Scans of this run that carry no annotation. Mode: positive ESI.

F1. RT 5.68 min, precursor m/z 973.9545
129.094 (4001)
169.089 (2192)
171.104 (2771)
175.108 (2433)
181.087 (7363)
183.139 (1933)
199.097 (4936)
211.133 (1960)
214.108 (4990)
232.127 (2201)
280.151 (9125)
284.109 (4821)
295.124 (3164)
298.160 (6801)
377.162 (2593)
394.186 (9999)
410.145 (2389)
412.201 (3120)
442.253 (8261)
443.257 (2148)
445.218 (2512)
493.250 (7787)
494.243 (4055)
511.261 (3806)
544.176 (2005)
628.310 (4340)
629.311 (3003)
658.316 (3110)
743.328 (5131)
744.334 (2165)
842.393 (3181)
866.904 (3476)
867.399 (4812)
867.906 (2112)
913.421 (4731)
973.958 (2915)

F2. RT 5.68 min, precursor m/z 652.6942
102.063 (7397)
104.046 (2408)
110.065 (2605)
120.074 (7343)
124.075 (3337)
129.096 (6166)
133.079 (9999)
136.066 (3049)
143.110 (2593)
146.086 (2395)
169.088 (2920)
171.106 (3652)
173.119 (2983)
175.108 (3625)
177.102 (6962)
181.087 (5551)
183.138 (2500)
186.114 (2827)
187.133 (2761)
197.081 (2290)
199.096 (4357)
201.111 (3208)
209.079 (3127)
211.131 (3049)
214.106 (4411)
280.152 (4318)
328.177 (2303)
346.202 (2212)
394.185 (4006)
410.148 (4069)
412.196 (2920)
425.225 (2317)
442.254 (7709)
443.257 (5117)
628.304 (7514)
629.307 (2551)

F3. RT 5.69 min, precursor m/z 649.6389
110.066 (1793)
120.073 (9833)
129.096 (5668)
133.080 (3557)
136.064 (1774)
141.096 (2428)
158.082 (1783)
169.087 (4043)
171.104 (4753)
175.108 (2793)
181.086 (7851)
183.140 (2082)
186.112 (3530)
197.082 (3315)
199.097 (3735)
201.112 (1952)
211.134 (1839)
212.092 (2213)
214.106 (4677)
215.102 (2436)
229.107 (2624)
263.086 (2446)
267.135 (2054)
280.149 (5229)
295.125 (3408)
298.161 (2688)
349.166 (1793)
394.190 (3772)
410.146 (3576)
425.228 (3110)
442.253 (9999)
443.256 (3034)
493.252 (3156)
628.307 (8227)
629.316 (2400)
630.314 (1755)

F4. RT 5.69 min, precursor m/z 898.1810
101.063 (2683)
110.062 (2162)
120.075 (4516)
129.094 (9999)
136.068 (4362)
141.093 (2529)
145.051 (2142)
147.069 (4846)
147.105 (2124)
170.051 (2201)
172.064 (2355)
173.118 (4228)
183.142 (2181)
185.082 (2568)
201.112 (3379)
219.139 (5327)
244.078 (3667)
245.071 (2355)
247.132 (5327)
248.134 (3340)
259.076 (2124)
327.227 (2644)
329.157 (2915)
345.136 (2220)
370.167 (2510)
373.169 (2663)
376.140 (2220)
404.191 (2413)
413.118 (2605)
431.205 (2258)
513.253 (2510)
604.204 (2297)
637.277 (2201)
647.254 (4382)
754.341 (2394)
853.742 (2220)

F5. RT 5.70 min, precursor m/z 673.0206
102.062 (2440)
110.065 (3676)
111.065 (1523)
116.063 (1878)
120.075 (4433)
121.077 (1672)
124.075 (2510)
129.095 (5107)
133.078 (9999)
136.070 (2702)
144.069 (3540)
146.085 (4182)
155.075 (1489)
155.089 (2187)
159.072 (1455)
166.080 (3322)
175.083 (1466)
177.103 (5165)
185.157 (1398)
187.093 (1581)
188.093 (2932)
198.075 (1683)
199.167 (4055)
201.072 (1764)
201.109 (2187)
209.127 (1626)
217.071 (1523)
217.121 (1443)
219.136 (3195)
221.124 (2693)
231.029 (1649)
233.148 (1649)
235.006 (2016)
237.114 (1432)
245.063 (2314)
488.174 (1466)

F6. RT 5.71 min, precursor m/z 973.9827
110.066 (2517)
120.078 (4494)
129.100 (2152)
138.054 (2590)
181.093 (5766)
197.088 (2531)
199.103 (5502)
200.100 (2123)
201.119 (2313)
214.114 (9999)
232.134 (3293)
242.107 (2531)
254.139 (2561)
280.162 (3982)
295.132 (2064)
298.169 (2590)
312.151 (2605)
376.190 (2971)
394.201 (6513)
412.209 (3586)
425.249 (2722)
442.267 (4904)
445.234 (2240)
493.265 (5502)
511.277 (3864)
628.325 (4128)
658.339 (2839)
743.352 (4904)
744.359 (2269)
842.422 (2561)
843.422 (2634)
866.930 (3894)
867.434 (2942)
867.934 (2225)
914.455 (2240)
973.986 (2824)

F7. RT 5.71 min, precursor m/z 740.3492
102.053 (3776)
110.068 (2153)
120.077 (6122)
129.062 (5654)
129.099 (6557)
130.058 (1931)
136.072 (9999)
137.076 (1972)
141.063 (2221)
141.101 (2250)
147.108 (2375)
187.068 (3681)
199.174 (2347)
201.082 (2347)
221.086 (3569)
229.111 (1958)
230.111 (2888)
243.124 (2319)
247.101 (3361)
248.155 (3806)
258.102 (9291)
265.112 (2834)
275.098 (1999)
293.103 (3042)
312.145 (2333)
330.165 (2654)
332.155 (1931)
341.179 (2444)
359.179 (2097)
384.222 (2695)
428.244 (2027)
432.179 (1875)
446.248 (4804)
447.253 (2375)
448.251 (1805)
650.633 (1847)

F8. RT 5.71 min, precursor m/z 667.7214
102.051 (1710)
110.069 (1960)
120.078 (4301)
124.078 (2035)
129.098 (8007)
133.082 (2578)
136.073 (1467)
141.096 (3220)
147.072 (1529)
155.096 (1592)
169.094 (6113)
169.131 (3725)
171.109 (1979)
187.104 (1385)
197.123 (2197)
213.082 (3740)
213.155 (1648)
215.136 (2384)
225.094 (1885)
231.118 (4006)
233.160 (1728)
242.181 (1535)
243.129 (3059)
249.117 (1941)
268.159 (6318)
310.203 (1529)
328.106 (4101)
353.247 (1742)
381.244 (3064)
390.192 (2472)
399.180 (1398)
442.195 (3159)
443.198 (1954)
585.231 (1629)
622.012 (9999)
623.014 (2103)

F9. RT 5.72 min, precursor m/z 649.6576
110.067 (2413)
115.080 (2636)
120.078 (6835)
129.098 (9999)
136.072 (4279)
155.078 (2170)
159.077 (2595)
169.129 (3164)
173.122 (4299)
175.116 (2942)
181.094 (2394)
186.119 (4238)
187.068 (3225)
197.089 (2455)
199.175 (2455)
213.085 (3266)
213.114 (2495)
214.113 (3894)
215.135 (3650)
227.092 (2839)
231.089 (2981)
235.113 (3772)
243.110 (2272)
272.121 (2514)
280.161 (2251)
286.183 (2149)
298.172 (3286)
328.110 (3144)
348.177 (2210)
442.267 (4624)
445.233 (2778)
493.258 (3164)
578.293 (2333)
594.266 (2739)
628.331 (2514)
629.326 (2800)

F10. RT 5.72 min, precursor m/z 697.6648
110.067 (5107)
120.078 (4323)
124.079 (2739)
129.098 (8276)
130.044 (2295)
130.083 (2278)
133.082 (9999)
136.073 (6796)
144.073 (7079)
166.085 (8041)
170.088 (2829)
171.070 (2759)
173.120 (2510)
175.114 (2668)
177.106 (8700)
187.137 (2739)
188.099 (5605)
197.125 (2829)
201.114 (2527)
202.078 (2278)
210.111 (2668)
213.082 (2419)
220.090 (3540)
221.130 (3149)
226.079 (2295)
231.090 (2491)
231.120 (2634)
243.141 (2883)
247.101 (7026)
248.154 (3469)
254.137 (3274)
265.111 (3310)
265.159 (2846)
271.181 (2331)
275.094 (3203)
543.271 (2597)

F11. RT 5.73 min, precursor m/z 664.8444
110.069 (4365)
120.078 (4528)
129.099 (9496)
136.072 (2175)
141.100 (3481)
147.073 (4785)
169.094 (9999)
169.130 (4318)
185.160 (2047)
187.103 (1933)
197.124 (6586)
199.175 (1521)
213.083 (3623)
215.136 (1855)
225.092 (2966)
231.118 (4377)
233.160 (1650)
240.128 (1676)
240.166 (1495)
242.182 (1786)
243.129 (4958)
249.119 (2632)
250.150 (1525)
268.161 (8500)
277.113 (2212)
296.126 (1665)
310.208 (3679)
328.108 (8461)
329.113 (1844)
353.249 (2907)
381.241 (3227)
390.196 (2272)
427.175 (1753)
442.194 (2893)
570.288 (2014)
622.017 (5371)

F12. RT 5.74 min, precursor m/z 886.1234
120.078 (9999)
129.099 (6586)
136.072 (4973)
141.100 (3740)
157.094 (3686)
159.076 (2822)
169.093 (5419)
169.131 (2900)
173.125 (3701)
175.067 (2783)
186.083 (4475)
187.104 (3806)
197.125 (8632)
215.134 (2927)
217.079 (2597)
227.094 (2453)
228.131 (2663)
229.112 (4253)
243.125 (2531)
244.089 (2467)
245.072 (3686)
246.141 (4357)
254.139 (3188)
268.159 (8935)
282.137 (3005)
304.122 (9081)
322.133 (6586)
335.163 (2888)
339.158 (2414)
374.113 (3122)
381.242 (5458)
442.196 (2573)
466.333 (3176)
494.323 (3242)
551.249 (2690)
886.131 (2978)

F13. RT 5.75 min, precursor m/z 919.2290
120.079 (3386)
129.101 (7040)
136.073 (4372)
141.099 (3047)
147.110 (2097)
155.078 (2866)
159.074 (2347)
159.109 (2885)
169.129 (2275)
171.146 (2204)
173.124 (2097)
199.176 (9999)
200.179 (2455)
204.083 (2114)
210.080 (2347)
213.088 (2221)
215.093 (1971)
227.097 (2563)
227.169 (9389)
228.121 (2168)
233.154 (2221)
242.147 (2491)
251.097 (2347)
274.114 (2060)
283.099 (2097)
300.158 (1953)
314.125 (2043)
317.146 (2401)
326.233 (2597)
372.174 (2795)
437.192 (2186)
501.250 (2204)
540.326 (2293)
586.276 (2240)
588.343 (3064)
685.309 (1971)

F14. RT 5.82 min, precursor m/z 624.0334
331.954 (136)
351.958 (107)
393.969 (325)
413.977 (170)
415.972 (243)
455.987 (212)
475.993 (315)
477.988 (446)
540.005 (1134)
541.009 (167)
558.016 (402)
622.030 (9999)
624.032 (231)

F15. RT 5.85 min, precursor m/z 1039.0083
104.054 (1716)
120.078 (5707)
129.102 (4096)
130.084 (2012)
137.076 (2323)
138.054 (1553)
147.114 (2737)
167.084 (1701)
183.111 (1671)
183.149 (2737)
198.119 (1583)
199.182 (1509)
215.140 (1656)
231.094 (1450)
248.161 (4157)
249.165 (1494)
251.098 (2602)
257.122 (1568)
258.136 (1583)
314.170 (1878)
323.174 (1509)
336.119 (2810)
355.156 (1864)
407.163 (1465)
446.259 (5737)
447.260 (4526)
544.287 (1671)
593.328 (1789)
601.317 (1538)
681.352 (1701)
712.382 (1731)
733.350 (1494)
926.151 (1553)
939.416 (1583)
1030.015 (1922)
1039.016 (9999)

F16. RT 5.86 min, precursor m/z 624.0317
331.953 (219)
351.959 (112)
353.957 (102)
393.969 (317)
413.976 (176)
415.972 (145)
455.985 (261)
475.994 (255)
477.989 (487)
540.005 (1157)
541.008 (145)
558.016 (421)
622.029 (9999)
624.035 (228)

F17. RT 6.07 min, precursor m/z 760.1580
102.052 (4514)
110.070 (4445)
120.081 (9525)
126.056 (2551)
129.101 (9999)
136.076 (4987)
140.031 (2573)
141.068 (2619)
141.101 (6254)
151.084 (2529)
159.090 (4152)
169.096 (6205)
175.116 (3498)
183.150 (3635)
185.129 (3069)
186.122 (5122)
187.143 (2641)
192.077 (2776)
199.077 (2573)
201.086 (3183)
201.118 (4177)
203.106 (2685)
209.103 (3025)
209.138 (3093)
212.099 (4401)
213.101 (2663)
215.138 (3589)
240.132 (3906)
249.124 (3589)
251.117 (2685)
272.117 (2529)
273.131 (2573)
277.150 (3249)
298.139 (5214)
312.158 (2551)
322.186 (2912)

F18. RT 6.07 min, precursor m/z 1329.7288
120.080 (9999)
129.101 (4089)
136.075 (5419)
138.056 (4030)
185.165 (2844)
200.102 (2859)
204.085 (3911)
213.156 (3274)
219.114 (3171)
239.114 (2237)
242.150 (2534)
266.158 (2325)
277.149 (2710)
284.194 (1866)
298.215 (2356)
324.131 (4814)
405.213 (1999)
452.220 (1837)
710.391 (3332)
711.406 (2134)
731.151 (1999)
785.409 (1926)
804.065 (3066)
879.792 (2044)
912.808 (3379)
937.161 (1999)
950.506 (2444)
950.835 (2134)
973.888 (2815)
974.188 (3630)
974.852 (1777)
1023.538 (1896)
1052.622 (1896)
1089.592 (2015)
1089.913 (2044)
1329.730 (1881)

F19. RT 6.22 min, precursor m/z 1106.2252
120.080 (3022)
129.101 (1615)
136.075 (1838)
171.148 (895)
199.144 (803)
199.180 (3396)
200.102 (948)
201.122 (745)
213.087 (832)
213.161 (837)
227.175 (9999)
228.178 (1048)
244.165 (2661)
249.161 (815)
263.140 (737)
277.154 (777)
312.228 (787)
326.243 (7485)
327.246 (1416)
362.209 (1069)
376.221 (1421)
390.237 (729)
397.316 (1297)
415.231 (1449)
425.312 (4790)
464.729 (810)
475.293 (1059)
489.306 (1589)
546.269 (1205)
560.378 (1031)
588.373 (1494)
589.378 (699)
802.934 (1011)
928.457 (1733)
929.456 (1262)
1029.501 (857)

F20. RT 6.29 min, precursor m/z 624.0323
331.955 (164)
351.959 (185)
393.970 (278)
413.976 (229)
415.972 (200)
455.988 (241)
475.994 (293)
477.990 (561)
540.005 (1254)
541.009 (117)
558.015 (468)
622.030 (9999)
624.032 (259)

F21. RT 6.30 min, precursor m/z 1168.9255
120.081 (5624)
129.103 (9999)
136.075 (3488)
147.114 (1482)
186.125 (2173)
189.085 (2605)
199.073 (2458)
204.086 (1741)
216.095 (1943)
227.099 (1952)
228.137 (1832)
242.149 (2173)
244.092 (1583)
257.160 (3737)
258.145 (3564)
259.109 (2873)
260.143 (1905)
275.172 (4770)
277.117 (2883)
327.238 (1593)
346.136 (2237)
356.144 (4272)
364.150 (1795)
388.254 (2265)
391.164 (1704)
403.160 (1556)
450.237 (1528)
469.227 (3130)
501.339 (2274)
639.337 (1546)
712.330 (2661)
843.897 (1887)
856.476 (3969)
857.486 (3076)
1026.581 (1603)
1168.922 (7836)

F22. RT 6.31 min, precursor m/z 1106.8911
110.072 (4043)
120.078 (8329)
129.102 (9106)
136.075 (7529)
171.145 (3098)
183.152 (2856)
185.129 (2881)
191.117 (3801)
199.179 (6440)
200.102 (5449)
203.065 (2541)
208.093 (3584)
212.100 (2688)
213.161 (4262)
215.142 (4262)
227.175 (9999)
228.173 (4067)
229.115 (2541)
244.129 (2856)
244.167 (3850)
249.156 (6440)
281.216 (2566)
309.160 (3051)
326.241 (7846)
418.209 (2663)
425.311 (4431)
489.298 (3269)
499.263 (2541)
583.288 (3027)
710.388 (2639)
738.028 (2663)
801.416 (3632)
802.929 (3195)
803.444 (3657)
804.425 (3027)
912.843 (2566)

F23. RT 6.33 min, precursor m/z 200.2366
100.939 (820)
101.962 (853)
112.958 (631)
113.943 (565)
113.957 (587)
114.955 (598)
114.978 (443)
121.074 (498)
128.071 (509)
129.054 (687)
131.975 (631)
140.924 (332)
141.018 (1019)
159.059 (354)
182.913 (753)
185.005 (509)
187.090 (831)
200.237 (9999)

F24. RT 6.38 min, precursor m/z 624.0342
289.942 (111)
331.953 (176)
351.961 (140)
393.970 (254)
395.965 (103)
413.977 (161)
415.973 (169)
455.987 (225)
475.995 (339)
477.988 (450)
478.987 (103)
540.005 (1160)
541.005 (167)
558.016 (470)
622.030 (9999)
624.031 (262)

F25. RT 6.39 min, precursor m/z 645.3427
102.069 (2253)
110.069 (2301)
120.080 (9623)
124.077 (1943)
133.084 (1333)
136.076 (4008)
137.083 (1417)
159.089 (3154)
166.087 (9081)
171.148 (1559)
185.167 (1136)
188.101 (1577)
199.140 (1719)
199.179 (7314)
200.181 (1503)
207.112 (4253)
211.143 (1164)
213.157 (2207)
227.174 (9999)
228.177 (1127)
230.113 (1709)
235.105 (1503)
235.142 (1221)
253.118 (4130)
254.119 (1108)
256.144 (1099)
267.148 (1399)
284.136 (1747)
285.143 (1108)
312.227 (1315)
326.245 (3794)
345.210 (1230)
376.224 (1221)
402.222 (1089)
425.311 (1981)
555.251 (1155)

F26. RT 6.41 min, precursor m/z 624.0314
269.937 (104)
289.942 (139)
331.953 (211)
393.970 (299)
413.976 (197)
415.970 (226)
455.987 (328)
475.992 (324)
477.990 (532)
540.005 (1147)
541.008 (207)
558.015 (379)
622.029 (9999)
624.032 (269)

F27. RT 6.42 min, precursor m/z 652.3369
110.071 (6249)
120.082 (6035)
121.084 (2925)
129.101 (9999)
136.077 (4148)
137.080 (2793)
141.110 (1994)
157.108 (2048)
162.110 (1915)
166.093 (2766)
168.114 (2074)
185.097 (4362)
186.091 (2739)
195.113 (2074)
199.107 (2607)
202.127 (2527)
210.116 (2021)
213.088 (2048)
227.174 (3989)
233.165 (2607)
240.132 (2632)
245.100 (2820)
257.098 (3059)
258.177 (2287)
288.154 (1915)
289.146 (2048)
294.143 (2101)
358.155 (1915)
369.176 (2074)
438.236 (2154)
447.236 (2021)
454.271 (2021)
512.924 (2127)
563.351 (1968)
584.280 (2420)
606.686 (1994)

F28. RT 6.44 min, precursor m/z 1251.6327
129.100 (3569)
138.054 (3073)
141.099 (3281)
187.143 (9999)
188.147 (3645)
215.136 (5458)
228.136 (4294)
229.094 (5039)
229.115 (4733)
243.134 (4714)
246.145 (6889)
266.155 (2863)
274.088 (2539)
326.135 (4714)
326.176 (2690)
330.167 (3379)
339.165 (4484)
342.178 (3589)
343.164 (4045)
350.166 (2976)
356.211 (4619)
357.176 (2614)
360.189 (7612)
445.190 (5937)
470.260 (3340)
473.270 (3989)
474.282 (2634)
558.271 (2995)
584.306 (3340)
602.309 (3379)
603.317 (3149)
687.321 (3225)
697.399 (2575)
715.398 (4274)
1246.618 (2500)
1251.631 (2805)

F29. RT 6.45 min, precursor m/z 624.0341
331.954 (219)
351.959 (128)
393.969 (278)
413.975 (201)
415.970 (229)
455.988 (305)
475.993 (298)
477.989 (541)
540.006 (1249)
541.007 (150)
558.016 (422)
622.029 (9999)
624.031 (233)

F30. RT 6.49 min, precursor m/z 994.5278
102.055 (1181)
110.073 (1147)
120.083 (4397)
129.104 (9999)
136.079 (1297)
159.096 (1108)
181.101 (1137)
199.111 (996)
199.183 (976)
200.110 (1161)
200.143 (1108)
212.108 (1278)
213.088 (1103)
213.163 (952)
216.139 (933)
226.121 (1161)
234.113 (1035)
240.102 (1011)
244.133 (1050)
256.134 (2036)
280.171 (1666)
286.147 (1122)
295.146 (1822)
329.150 (947)
436.226 (2866)
442.284 (2861)
443.296 (1210)
454.240 (1623)
535.296 (4160)
536.300 (1297)
553.309 (1389)
603.394 (991)
628.351 (1710)
743.377 (1462)
843.444 (1074)
913.484 (1428)

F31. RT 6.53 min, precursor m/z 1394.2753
110.071 (4936)
120.082 (7475)
121.088 (2578)
129.103 (9999)
132.102 (2885)
136.076 (6806)
143.120 (3720)
159.079 (2541)
167.083 (3737)
169.098 (2903)
183.152 (4809)
185.096 (2849)
189.124 (5571)
191.120 (2431)
195.078 (2939)
201.126 (2995)
219.117 (3122)
221.127 (2795)
225.099 (5224)
226.119 (4318)
235.109 (2522)
284.126 (9965)
285.128 (2413)
302.208 (5336)
360.194 (2505)
397.207 (2522)
581.296 (2578)
631.574 (2522)
649.611 (2541)
663.576 (2812)
684.613 (3320)
684.875 (3864)
685.111 (3103)
804.083 (2705)
912.832 (2776)
1386.387 (2541)

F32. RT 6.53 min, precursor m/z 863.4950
103.056 (1457)
110.073 (3862)
120.081 (5468)
129.066 (1617)
129.103 (9999)
136.078 (4052)
158.101 (1415)
159.095 (3488)
169.134 (1437)
171.076 (1809)
171.115 (1521)
173.129 (3393)
186.130 (1744)
187.146 (1617)
199.072 (1830)
215.144 (2085)
216.099 (2107)
226.120 (1543)
227.106 (1543)
229.117 (1415)
230.121 (1489)
231.111 (1670)
240.137 (2096)
242.149 (1872)
243.139 (1787)
244.131 (1478)
245.134 (1755)
258.145 (1606)
259.101 (2319)
272.171 (1532)
273.162 (1437)
312.670 (1850)
316.152 (1457)
334.145 (1489)
542.279 (2042)
682.375 (1595)

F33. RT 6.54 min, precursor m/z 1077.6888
110.069 (527)
120.079 (585)
121.025 (926)
126.051 (1350)
129.098 (1018)
132.079 (504)
136.072 (603)
138.052 (1250)
144.062 (876)
159.089 (479)
161.089 (559)
167.029 (1672)
168.061 (663)
179.031 (1003)
186.071 (1899)
196.057 (648)
197.040 (1409)
201.121 (470)
204.083 (2429)
205.087 (484)
214.067 (731)
215.049 (577)
216.108 (624)
226.114 (455)
232.076 (562)
237.130 (934)
244.103 (1661)
256.076 (1145)
274.086 (9999)
275.089 (1113)
292.097 (2602)
343.165 (531)
350.211 (440)
366.130 (521)
465.225 (444)
928.438 (489)

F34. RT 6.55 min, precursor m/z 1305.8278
101.069 (2138)
102.051 (1501)
110.068 (2373)
120.078 (5537)
129.099 (9999)
132.099 (2469)
136.073 (5537)
141.097 (1614)
157.094 (1323)
167.075 (1299)
171.109 (3017)
181.056 (1638)
185.088 (1662)
189.118 (3486)
191.111 (1549)
199.108 (1421)
217.083 (1452)
226.078 (2090)
226.113 (2695)
226.150 (2340)
243.144 (1307)
251.141 (1340)
277.148 (1388)
284.118 (7480)
286.119 (1412)
302.201 (1857)
369.199 (1929)
533.267 (1388)
581.264 (1396)
603.799 (1437)
656.330 (1307)
657.076 (1452)
677.602 (1509)
684.847 (2066)
685.098 (2348)
912.794 (1452)

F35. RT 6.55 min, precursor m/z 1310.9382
101.068 (1992)
110.068 (1826)
120.078 (8598)
129.099 (9999)
132.099 (2435)
136.073 (4853)
143.114 (2134)
167.076 (1501)
169.094 (2900)
171.110 (1565)
183.143 (1651)
185.087 (1549)
185.160 (2024)
189.119 (4182)
191.114 (1715)
201.118 (2578)
216.091 (2340)
217.126 (1597)
226.111 (2435)
231.108 (2229)
244.088 (2395)
284.118 (5527)
292.122 (2300)
324.123 (1637)
397.202 (1651)
630.401 (1581)
772.973 (1794)
823.489 (1913)
823.988 (1485)
840.369 (2079)
875.773 (1621)
889.016 (1747)
912.797 (1826)
939.522 (2497)
1047.078 (1865)
1047.580 (3044)

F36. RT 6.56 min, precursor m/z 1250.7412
103.050 (2064)
110.067 (3354)
115.084 (2900)
120.078 (9999)
126.048 (1671)
129.099 (6742)
136.073 (6498)
143.115 (2261)
169.094 (3476)
181.055 (2040)
185.084 (1671)
186.119 (2027)
187.138 (1756)
189.118 (2346)
200.097 (2101)
200.137 (1671)
201.117 (1990)
211.142 (1708)
213.086 (1756)
216.093 (2210)
225.091 (3427)
226.114 (2198)
226.151 (2469)
284.115 (6533)
285.123 (1892)
302.199 (2937)
361.192 (2629)
369.207 (2433)
380.167 (2162)
397.202 (2739)
656.564 (1805)
656.833 (1769)
685.102 (1683)
711.351 (1805)
712.859 (2273)
1039.077 (1990)

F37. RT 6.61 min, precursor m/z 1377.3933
66.094 (2289)
92.919 (2151)
110.070 (4338)
115.084 (3235)
120.080 (7382)
129.104 (9999)
132.101 (3718)
136.077 (5454)
143.118 (5473)
152.055 (2890)
167.079 (2856)
183.150 (2186)
185.093 (2272)
189.123 (4182)
201.122 (3047)
219.113 (2341)
226.119 (2737)
226.155 (3510)
235.116 (2169)
249.157 (2444)
284.124 (9774)
298.171 (2495)
369.211 (2254)
388.191 (2495)
397.211 (4406)
453.227 (2169)
645.304 (2392)
657.138 (2116)
874.792 (2600)
912.491 (2134)
973.870 (2427)
1093.296 (2186)
1103.124 (2375)
1169.275 (2254)
1308.952 (2186)
1316.271 (2546)

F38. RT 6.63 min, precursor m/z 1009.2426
102.054 (1422)
120.079 (9999)
129.100 (6586)
173.127 (1682)
187.069 (1770)
187.141 (2020)
215.136 (1767)
216.094 (3691)
242.148 (1789)
243.135 (1492)
259.103 (3610)
277.116 (2475)
286.135 (1537)
356.140 (1874)
364.146 (1312)
477.239 (1482)
630.410 (2060)
630.913 (1407)
712.324 (1587)
716.435 (4289)
716.935 (2939)
717.438 (1459)
772.976 (2583)
773.480 (1949)
823.500 (5122)
824.000 (4062)
824.503 (2066)
840.380 (3066)
841.381 (1351)
889.018 (2285)
889.524 (2315)
890.022 (1368)
939.540 (1474)
940.049 (1487)
996.560 (1783)
997.068 (1605)

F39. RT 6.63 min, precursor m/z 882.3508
102.053 (1651)
120.079 (9999)
129.100 (6821)
157.095 (1255)
159.075 (1357)
173.127 (1766)
186.122 (1185)
187.069 (1772)
187.142 (1855)
198.084 (1299)
201.121 (1676)
205.099 (1305)
215.136 (2264)
216.095 (3742)
227.099 (1180)
233.056 (1525)
242.147 (2193)
243.133 (1238)
259.104 (2905)
277.115 (1576)
286.136 (1374)
287.096 (1225)
317.142 (1136)
356.141 (1876)
573.870 (1282)
630.412 (1413)
712.328 (1151)
716.435 (3855)
716.937 (3117)
717.439 (1444)
772.976 (2107)
773.477 (1998)
823.500 (3693)
823.999 (2954)
824.502 (1504)
840.380 (1411)

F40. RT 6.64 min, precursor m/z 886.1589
102.053 (2099)
103.052 (1278)
120.079 (9999)
129.100 (6703)
136.073 (1328)
157.096 (1295)
173.126 (2082)
186.122 (1185)
187.068 (2439)
187.142 (1567)
197.127 (1158)
198.085 (1261)
205.098 (1495)
215.139 (2361)
216.096 (3789)
227.098 (1344)
233.055 (1305)
233.092 (1143)
240.130 (1841)
241.077 (1459)
242.147 (1537)
259.103 (2668)
276.166 (1211)
277.114 (1865)
286.136 (1484)
287.096 (1311)
317.142 (1565)
356.141 (2169)
372.147 (1215)
716.435 (2137)
716.938 (2071)
717.439 (1176)
772.975 (1465)
823.501 (2363)
824.001 (3008)
824.502 (1539)

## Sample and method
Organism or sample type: Homo sapiens
Instrument: maXis
Method: aqueous extract, maXis
Material: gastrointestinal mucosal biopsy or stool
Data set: Human dataset
MassIVE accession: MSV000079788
